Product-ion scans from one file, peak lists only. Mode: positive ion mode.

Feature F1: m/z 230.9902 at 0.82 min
230.9900 / 100

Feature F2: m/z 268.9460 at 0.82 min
268.9457 / 100

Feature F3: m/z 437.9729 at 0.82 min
437.9724 / 100 | 435.9779 / 8

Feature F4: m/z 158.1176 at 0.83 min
158.1178 / 100

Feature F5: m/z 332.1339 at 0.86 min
332.1344 / 100

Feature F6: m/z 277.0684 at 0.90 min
277.0684 / 100

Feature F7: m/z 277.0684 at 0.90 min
143.0012 / 100 | 96.9450 / 98 | 124.9908 / 94 | 64.0037 / 60 | 242.8854 / 58 | 61.0641 / 53

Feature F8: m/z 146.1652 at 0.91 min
146.1654 / 100 | 145.1701 / 43

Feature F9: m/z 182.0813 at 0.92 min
182.0814 / 100 | 180.0867 / 4

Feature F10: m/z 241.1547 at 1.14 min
241.1543 / 100

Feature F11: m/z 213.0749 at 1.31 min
213.0745 / 100

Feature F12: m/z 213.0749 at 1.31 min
96.9453 / 100 | 196.0485 / 94 | 213.0757 / 52 | 73.0670 / 33

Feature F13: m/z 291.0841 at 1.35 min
291.0842 / 100

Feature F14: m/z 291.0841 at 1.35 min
291.0844 / 100 | 96.9445 / 31 | 122.9242 / 23 | 117.0856 / 19 | 135.0565 / 18

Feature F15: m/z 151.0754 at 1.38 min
151.0754 / 100

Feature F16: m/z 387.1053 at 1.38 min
387.1050 / 100

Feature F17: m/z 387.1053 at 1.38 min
387.1051 / 100 | 96.9441 / 6 | 313.1719 / 3 | 229.1385 / 3 | 284.9346 / 3 | 66.9074 / 3 | 111.8604 / 3

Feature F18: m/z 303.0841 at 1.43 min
303.0844 / 100

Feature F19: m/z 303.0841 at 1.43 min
303.0838 / 100 | 96.9441 / 63 | 105.8999 / 41 | 74.0062 / 34 | 300.8639 / 32

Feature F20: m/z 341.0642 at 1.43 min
341.0643 / 100

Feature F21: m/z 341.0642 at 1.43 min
96.9421 / 100 | 73.0474 / 86 | 341.0599 / 83 | 285.0099 / 57 | 91.0578 / 34 | 158.8676 / 24 | 334.3932 / 19 | 108.9241 / 19 |
313.9110 / 18 | 268.9796 / 17 | 217.9680 / 17

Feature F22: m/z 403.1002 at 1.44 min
403.1003 / 100 | 399.1059 / 5

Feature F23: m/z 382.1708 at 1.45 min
382.1710 / 100

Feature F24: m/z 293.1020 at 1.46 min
293.1020 / 100

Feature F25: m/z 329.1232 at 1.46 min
329.1232 / 100

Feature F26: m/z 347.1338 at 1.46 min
347.1338 / 100

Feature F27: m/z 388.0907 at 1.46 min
385.0898 / 100 | 386.0929 / 17

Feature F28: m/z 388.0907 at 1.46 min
388.0924 / 100 | 96.9432 / 28 | 72.2677 / 16 | 50.0115 / 14 | 73.6816 / 14 | 73.6252 / 13 | 69.7503 / 12

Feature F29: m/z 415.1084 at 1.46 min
415.1085 / 100

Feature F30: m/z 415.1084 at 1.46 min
143.0191 / 100 | 415.1078 / 22 | 129.0034 / 20 | 189.0245 / 16 | 249.0645 / 16 | 161.0298 / 16 | 267.0722 / 14 | 369.1025 / 14 |
203.0400 / 13 | 333.0826 / 12 | 309.0824 / 11 | 131.0490 / 9 | 387.1139 / 9 | 96.9426 / 7 | 155.0189 / 6 | 231.0327 / 6 |
147.0134 / 5 | 101.0089 / 5 | 261.0612 / 4 | 207.0511 / 4 | 249.0392 / 4 | 111.1436 / 3

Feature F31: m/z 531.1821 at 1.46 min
531.1823 / 100

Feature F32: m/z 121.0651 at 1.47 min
121.0651 / 100

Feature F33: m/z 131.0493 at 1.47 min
131.0493 / 100 | 130.0501 / 13

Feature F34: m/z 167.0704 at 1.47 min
167.0704 / 100

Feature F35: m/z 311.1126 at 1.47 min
311.1126 / 100

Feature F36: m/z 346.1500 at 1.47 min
346.1501 / 100

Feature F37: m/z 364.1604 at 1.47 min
364.1605 / 100

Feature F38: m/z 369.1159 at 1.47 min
369.1158 / 100

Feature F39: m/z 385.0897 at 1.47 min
385.0898 / 100

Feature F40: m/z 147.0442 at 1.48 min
147.0442 / 100 | 145.0494 / 22

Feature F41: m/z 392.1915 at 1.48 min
392.1916 / 100

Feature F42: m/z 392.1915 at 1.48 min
96.9403 / 100 | 96.9471 / 50 | 286.1327 / 28 | 196.9287 / 28

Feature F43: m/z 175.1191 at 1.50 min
175.1190 / 100

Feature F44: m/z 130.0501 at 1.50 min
130.0500 / 100 | 129.0548 / 29

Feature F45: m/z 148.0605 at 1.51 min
148.0605 / 100 | 144.0656 / 3

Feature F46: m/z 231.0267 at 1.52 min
231.0267 / 100

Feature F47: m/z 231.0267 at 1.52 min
96.9449 / 100 | 56.9657 / 71 | 73.2977 / 43 | 129.0221 / 29 | 51.5226 / 29

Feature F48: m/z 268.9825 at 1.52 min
268.9825 / 100

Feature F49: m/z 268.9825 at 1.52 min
192.9660 / 100 | 268.9825 / 70 | 96.9442 / 55 | 178.9864 / 12

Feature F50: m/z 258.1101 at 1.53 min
258.1101 / 100

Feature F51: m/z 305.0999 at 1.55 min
305.1000 / 100

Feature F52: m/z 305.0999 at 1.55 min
96.9410 / 100 | 96.9466 / 81 | 305.0977 / 81 | 299.2569 / 65

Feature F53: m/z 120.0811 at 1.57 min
120.0809 / 100

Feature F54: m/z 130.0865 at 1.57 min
130.0863 / 100

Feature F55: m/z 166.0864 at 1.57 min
166.0862 / 100

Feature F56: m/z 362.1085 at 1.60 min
362.1084 / 100

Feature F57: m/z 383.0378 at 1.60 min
383.0378 / 100

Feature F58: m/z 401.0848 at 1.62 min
401.0851 / 100

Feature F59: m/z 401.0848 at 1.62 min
401.0841 / 100 | 96.9422 / 21 | 310.0053 / 14 | 136.0531 / 14 | 251.1700 / 12 | 51.9726 / 12

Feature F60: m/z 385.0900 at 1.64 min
385.0903 / 100
